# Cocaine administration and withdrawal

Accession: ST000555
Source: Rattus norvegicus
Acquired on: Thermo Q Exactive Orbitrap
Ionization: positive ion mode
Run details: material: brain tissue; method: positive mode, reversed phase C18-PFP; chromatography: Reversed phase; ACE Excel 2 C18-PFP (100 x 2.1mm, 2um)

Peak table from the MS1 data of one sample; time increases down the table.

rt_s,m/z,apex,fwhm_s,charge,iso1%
132,301.3,4.8e4,3,1,34
132,599.4,2.6e4,3,-,-
132,518.2,2.7e4,3,-,-
132,648.2,2.7e4,3,-,-
133,404.2,1.1e5,2,-,-
133,194.2,5.7e4,4,-,-
133,192.2,5.0e4,2,-,-
133,193.2,4.1e4,2,-,-
133,436.0,3.9e4,2,-,-
133,377.8,3.6e4,2,1,32
133,707.5,7.2e4,3,-,-
133,536.3,3.2e4,3,-,-
133,318.1,2.6e4,4,-,-
133,413.1,1.3e5,2,-,-
133,354.2,9.9e4,2,1,23
133,397.9,7.8e4,2,-,-
133,306.2,2.6e4,3,-,-
134,223.2,6.5e4,9,-,-
134,117.2,5.9e4,8,-,-
134,350.0,2.9e4,3,-,-
134,281.2,8.9e4,2,-,-
134,443.1,5.9e4,2,1,43
134,317.8,5.1e4,2,-,-
134,869.8,3.9e4,1,-,-
134,264.8,3.9e4,2,-,-
134,432.0,3.7e4,2,-,-
134,298.2,3.2e4,3,-,-
134,83.0,3.0e4,4,-,-
134,466.1,2.8e4,3,-,-
135,92.5,3.2e4,4,-,-
135,488.4,2.7e4,2,-,-
135,372.8,2.5e4,2,-,-
135,456.5,8.9e4,2,-,-
135,261.2,6.8e4,2,1,19
135,239.2,6.5e4,2,-,-
135,147.1,5.4e4,12,-,-
135,350.9,2.8e4,2,1,24
135,164.1,6.4e4,2,-,-
135,457.6,5.5e4,2,1,34
136,645.9,5.7e4,3,-,-
136,295.0,5.3e4,3,-,-
136,741.5,4.5e4,2,-,-
136,203.1,3.0e4,5,-,-
137,435.0,3.1e4,2,1,34
137,579.1,2.6e4,5,-,-
137,467.0,2.5e4,3,-,-
137,742.1,2.5e4,2,-,-
137,552.0,4.6e4,3,-,-
137,482.2,2.8e4,2,-,-
138,301.3,9.8e4,3,1,32
138,442.4,2.9e4,3,-,-
138,459.6,1.2e5,3,1,14
138,612.2,8.6e4,3,1,32
138,368.0,7.4e4,3,-,-
138,764.5,4.3e4,3,-,-
138,229.2,2.8e4,10,-,-
139,481.9,6.1e4,2,-,-
139,324.1,3.9e4,2,-,-
140,292.4,2.7e4,3,-,-
140,507.4,3.4e4,6,-,-
140,253.2,3.1e4,5,-,-
140,696.0,2.5e4,2,-,-
140,300.2,4.7e4,3,-,-
140,234.0,3.3e4,19,-,-
140,522.3,3.2e4,2,1,29
140,477.2,2.8e4,3,-,-
141,356.1,6.2e4,2,1,33
141,476.4,4.9e4,2,-,-
141,222.1,4.7e4,3,-,-
141,460.2,4.6e4,3,1,29
141,761.2,4.5e4,2,1,22
141,372.8,3.9e4,1,-,-
141,243.0,3.2e4,3,-,-
141,221.1,2.9e4,7,-,-
141,364.2,2.9e4,2,-,-
141,206.1,6.8e4,3,-,-
142,574.4,1.3e5,2,-,-
142,194.1,7.8e4,2,-,-
142,306.2,7.1e4,2,1,25
142,431.0,4.3e4,2,-,-
142,189.0,3.3e4,4,-,-
142,295.1,5.1e4,3,1,25
142,515.0,4.8e4,2,-,-
142,148.1,3.7e4,19,-,-
142,686.2,3.1e4,5,1,51
142,469.2,2.8e4,3,-,-
142,445.1,2.7e4,3,-,-
143,176.1,6.8e4,2,-,-
143,159.1,5.3e4,3,-,-
143,397.8,3.7e4,3,-,-
143,172.1,6.9e4,3,-,-
143,137.2,4.2e4,3,-,-
143,173.0,3.6e4,19,-,-
143,213.9,3.0e4,3,-,-
143,177.0,2.8e4,19,-,-
144,440.9,4.3e4,2,-,-
144,144.2,4.0e4,4,-,-
144,653.8,2.9e4,4,-,-
144,162.1,3.2e4,19,-,-
144,216.2,2.9e4,14,-,-
144,303.2,2.8e4,3,-,-
144,292.3,3.1e4,3,-,-
145,704.1,3.7e4,2,-,-
145,344.8,7.6e4,2,1,15
145,87.2,6.5e4,18,-,-
146,80.3,2.7e4,19,-,-
146,523.0,2.7e4,3,-,-
146,395.5,9.2e4,2,-,-
146,527.0,6.5e4,3,1,32
146,975.9,2.6e4,1,-,-
146,534.0,2.5e4,2,-,-
147,813.9,8.8e4,3,-,-
147,262.2,5.2e4,2,-,-
147,616.6,4.6e4,2,1,18
147,529.3,4.2e4,3,-,-
147,705.3,3.2e4,2,-,-
147,267.1,3.2e4,2,-,-
147,610.6,3.2e4,3,-,-
147,542.9,2.8e4,3,1,33
147,813.3,1.2e5,2,-,-
147,697.9,4.9e4,2,-,-
147,693.8,3.6e4,2,1,50
147,512.3,2.5e4,3,-,-
147,413.1,8.7e4,2,1,26
147,375.1,5.7e4,2,1,27
147,609.3,2.6e4,3,-,-
148,643.1,9.1e4,2,1,20
148,283.2,6.0e4,3,-,-
148,650.8,5.9e4,3,-,-
148,305.2,5.4e4,3,-,-
148,501.0,2.9e4,2,-,-
148,518.7,2.9e4,4,-,-
148,489.1,2.6e4,3,-,-
148,359.4,2.5e4,3,-,-
148,95.6,1.2e5,3,-,-
148,241.0,9.6e4,2,1,23
148,795.0,9.6e4,2,1,14
148,482.5,8.1e4,2,-,-
148,651.7,5.5e4,3,-,-
148,595.4,4.1e4,4,-,-
148,545.4,3.7e4,2,-,-
148,259.1,3.4e4,4,-,-
148,160.1,3.3e4,19,-,-
148,113.2,3.1e4,17,-,-
148,489.6,2.9e4,4,-,-
149,261.2,7.3e4,2,-,-
149,426.1,5.4e4,2,-,-
149,314.2,4.8e4,2,-,-
149,572.2,3.8e4,4,-,-
149,576.6,3.4e4,5,-,-
149,456.9,3.4e4,2,-,-
149,652.2,3.3e4,2,-,-
149,284.2,2.6e4,2,-,-
149,361.1,4.0e4,2,1,25
149,761.4,3.7e4,3,-,-
149,762.3,3.4e4,2,-,-
149,659.2,2.5e4,4,-,-
149,354.1,1.0e5,2,1,20
149,571.5,6.7e4,3,-,-
150,360.1,4.9e4,2,-,-
150,457.4,4.2e4,4,-,-
150,652.9,8.8e4,2,-,-
150,653.7,6.1e4,3,-,-
150,218.1,5.2e4,2,-,-
150,820.0,3.4e4,2,-,-
150,983.5,2.7e4,2,-,-
151,653.1,1.1e5,4,-,-
151,487.2,5.0e4,2,-,-
151,307.1,4.9e4,2,-,-
151,458.4,3.4e4,4,-,-
151,488.1,3.0e4,2,-,-
151,123.1,2.9e4,23,-,-
152,704.1,8.5e4,4,1,38
152,398.2,3.2e4,5,-,-
152,805.6,3.2e4,2,-,-
152,537.3,3.1e4,5,-,-
152,486.2,2.9e4,2,-,-
152,95.7,1.0e5,4,-,-
152,199.1,6.4e4,2,-,-
152,214.0,4.6e4,2,-,-
152,179.2,4.2e4,2,-,-
152,143.2,3.5e4,29,-,-
152,215.0,3.3e4,2,-,-
152,539.0,3.3e4,4,-,-
153,414.1,6.9e4,2,-,-
153,652.1,3.6e4,2,-,-
153,415.5,7.2e4,4,-,-
153,516.8,6.0e4,2,-,-
153,552.6,5.3e4,3,-,-
153,402.4,4.0e4,3,-,-
153,609.4,3.1e4,3,-,-
153,663.2,2.5e4,3,-,-
153,192.2,7.0e4,2,-,-
153,446.0,5.9e4,4,-,-
153,630.7,5.6e4,2,1,28
153,559.6,5.3e4,2,-,-
153,249.2,5.3e4,5,-,-
153,662.7,4.8e4,3,-,-
153,300.0,4.7e4,5,-,-
153,593.7,4.4e4,3,-,-
153,558.5,4.4e4,3,-,-
153,626.3,3.7e4,2,-,-
153,671.1,3.5e4,3,-,-
153,435.5,2.9e4,4,-,-
153,693.5,2.7e4,4,-,-
153,581.2,2.7e4,4,-,-
153,284.5,2.5e4,3,-,-
154,433.2,1.2e5,3,-,-
154,432.4,1.1e5,2,-,-
154,557.6,1.0e5,2,1,45
154,724.1,7.9e4,2,-,-
154,483.2,7.2e4,2,-,-
154,362.3,6.3e4,2,-,-
154,438.9,6.1e4,2,-,-
154,431.3,5.1e4,2,-,-
154,349.3,4.7e4,3,-,-
154,381.2,4.6e4,2,-,-
154,442.4,4.2e4,2,-,-
154,348.2,4.0e4,4,-,-
154,190.2,4.0e4,2,-,-
154,528.2,3.6e4,2,-,-
154,593.3,3.5e4,3,1,56
154,570.6,3.5e4,3,-,-
154,637.3,3.3e4,3,-,-
154,646.1,3.2e4,4,-,-
154,555.5,2.9e4,2,-,-
154,501.6,2.8e4,2,-,-
154,334.3,2.8e4,3,-,-
154,685.8,2.7e4,1,-,-
154,445.7,7.3e4,3,-,-
154,586.1,6.2e4,2,1,48
154,390.1,5.6e4,4,-,-
154,617.1,4.6e4,1,-,-
154,803.1,4.0e4,2,-,-
154,556.5,3.9e4,3,-,-
154,579.2,3.9e4,3,-,-
154,105.1,3.9e4,27,-,-
154,656.1,3.2e4,3,-,-
154,389.0,3.0e4,2,-,-
154,221.2,3.0e4,3,-,-
154,796.2,2.6e4,3,-,-
154,272.2,2.6e4,2,-,-
155,374.9,1.2e5,1,-,-
155,572.8,7.6e4,2,-,-
155,596.1,5.4e4,3,-,-
155,583.9,4.5e4,3,-,-
155,545.8,4.4e4,3,-,-
155,373.9,4.3e4,1,-,-
155,601.2,4.0e4,3,-,-
155,667.2,3.5e4,3,-,-
155,583.0,3.3e4,2,-,-
155,564.7,3.1e4,2,-,-
155,537.8,3.0e4,3,-,-
155,406.1,2.9e4,2,-,-
155,818.1,2.8e4,3,-,-
155,405.0,2.6e4,3,-,-
155,589.9,8.0e4,2,-,-
155,444.7,6.7e4,3,-,-
155,599.0,5.7e4,3,-,-
155,560.7,5.4e4,2,-,-
155,444.0,5.1e4,5,-,-
155,657.9,4.6e4,2,-,-
155,588.9,3.9e4,4,-,-
155,728.5,3.9e4,3,-,-
155,681.4,3.5e4,2,-,-
155,726.0,2.7e4,2,1,59
155,675.2,2.5e4,4,-,-
156,207.1,1.3e5,3,-,-
156,606.9,7.5e4,3,-,-
156,110.3,7.2e4,2,-,-
156,576.9,6.9e4,2,1,36
156,316.0,5.6e4,3,1,32
156,616.7,5.6e4,2,-,-
156,615.2,5.3e4,3,-,-
156,302.0,5.2e4,3,1,34
156,387.0,4.8e4,3,-,-
156,777.1,3.7e4,3,1,55
156,622.8,3.7e4,2,1,63
156,245.0,3.7e4,3,-,-
156,413.2,3.6e4,4,-,-
156,774.5,3.5e4,5,-,-
156,605.3,3.0e4,6,-,-
156,814.3,2.9e4,3,-,-
156,541.4,2.9e4,3,-,-
156,243.7,2.9e4,3,-,-
156,400.8,6.5e4,2,-,-
156,756.8,5.1e4,3,-,-
156,648.5,4.7e4,6,-,-
156,602.6,4.1e4,5,-,-
156,291.3,3.7e4,2,-,-
156,592.9,3.7e4,2,-,-
156,216.2,3.2e4,4,-,-
156,611.3,3.0e4,4,-,-
156,812.2,2.6e4,5,-,-
156,244.1,2.6e4,4,-,-
157,710.8,1.2e5,3,-,-
157,755.8,5.9e4,3,-,-
157,217.1,5.2e4,8,-,-
157,481.1,5.0e4,3,-,-
157,584.5,4.5e4,2,-,-
157,531.8,3.8e4,5,-,-
157,854.2,3.7e4,3,1,53
157,701.7,3.6e4,2,1,70
157,583.7,3.2e4,3,-,-
157,318.2,3.1e4,3,-,-
157,908.4,2.9e4,4,-,-
157,319.2,2.9e4,3,-,-
157,939.1,2.6e4,2,-,-
157,711.4,7.7e4,3,-,-
157,567.6,7.2e4,1,1,43
157,647.8,5.5e4,3,-,-
157,763.8,2.8e4,2,-,-
157,663.3,2.7e4,6,-,-
157,453.6,5.2e4,5,-,-
157,399.4,4.5e4,4,-,-
157,755.1,4.0e4,6,-,-
157,403.9,2.7e4,3,-,-
158,333.2,8.0e4,2,-,-
158,711.8,7.4e4,4,1,46
158,599.7,4.8e4,5,-,-
158,158.2,4.6e4,2,-,-
158,313.2,2.9e4,4,-,-
158,631.4,2.8e4,4,-,-
158,311.3,7.6e4,2,-,-
158,312.3,5.4e4,2,-,-
158,830.8,3.1e4,2,-,-
159,400.0,1.2e5,3,-,-
159,900.0,1.1e5,2,-,-
159,853.4,1.0e5,3,-,-
159,720.5,8.8e4,3,1,22
159,514.8,5.0e4,2,-,-
159,872.3,4.3e4,3,-,-
159,802.9,3.0e4,3,-,-
159,691.7,2.5e4,5,-,-
159,725.1,1.3e5,2,1,11
159,427.1,1.2e5,2,-,-
159,580.3,1.1e5,2,-,-
159,600.3,1.0e5,3,-,-
159,852.4,5.5e4,2,-,-
159,622.9,4.8e4,2,-,-
159,900.6,4.2e4,2,-,-
159,872.8,3.8e4,4,-,-
159,600.7,2.5e4,4,-,-
159,530.8,2.5e4,4,-,-
159,524.0,9.3e4,3,-,-
159,526.3,8.9e4,2,1,38
159,349.3,5.4e4,2,1,18
159,691.0,4.5e4,2,1,50
159,327.2,4.4e4,2,1,27
159,581.9,4.3e4,4,-,-
159,580.8,4.3e4,2,-,-
159,834.7,4.2e4,4,1,57
159,587.8,4.0e4,5,-,-
159,557.6,3.8e4,6,-,-
159,511.5,3.7e4,1,-,-
159,871.8,3.0e4,4,-,-
159,592.6,2.5e4,2,1,51
160,195.9,1.3e5,7,-,-
160,929.9,3.9e4,2,-,-
160,700.4,3.0e4,2,-,-
160,671.0,2.8e4,3,-,-
160,209.1,9.3e4,2,-,-
160,502.4,6.0e4,3,-,-
160,295.2,5.6e4,2,-,-
160,529.8,5.6e4,2,-,-
160,162.1,3.3e4,7,-,-
161,488.6,1.1e5,3,-,-
161,765.4,9.6e4,3,1,31
161,756.9,8.1e4,3,1,41
161,375.2,4.5e4,2,1,29
161,224.1,4.5e4,3,-,-
161,391.0,3.3e4,4,-,-
161,319.9,3.0e4,2,-,-
161,164.1,2.8e4,7,-,-
161,566.3,2.8e4,4,-,-
161,489.3,2.7e4,4,-,-
161,241.0,2.5e4,2,-,-
161,650.9,6.0e4,4,1,45
161,537.5,3.3e4,3,1,43
161,565.6,2.5e4,4,-,-
161,558.7,2.5e4,2,-,-
162,212.2,6.6e4,3,-,-
162,539.7,5.3e4,3,-,-
162,451.3,5.0e4,2,-,-
162,672.4,3.1e4,2,-,-
162,161.1,2.8e4,7,-,-
162,690.4,2.6e4,2,-,-
162,674.1,7.1e4,2,-,-
162,429.8,4.0e4,2,-,-
162,210.0,3.5e4,6,-,-
162,539.3,3.1e4,2,-,-
162,381.2,3.0e4,3,-,-
162,644.0,2.6e4,3,-,-
163,267.3,5.9e4,2,-,-
163,578.1,4.5e4,2,-,-
163,957.4,4.1e4,2,-,-
163,656.0,3.6e4,5,-,-
163,528.9,3.4e4,3,-,-
163,611.8,4.8e4,1,1,56
163,770.2,3.9e4,2,1,34
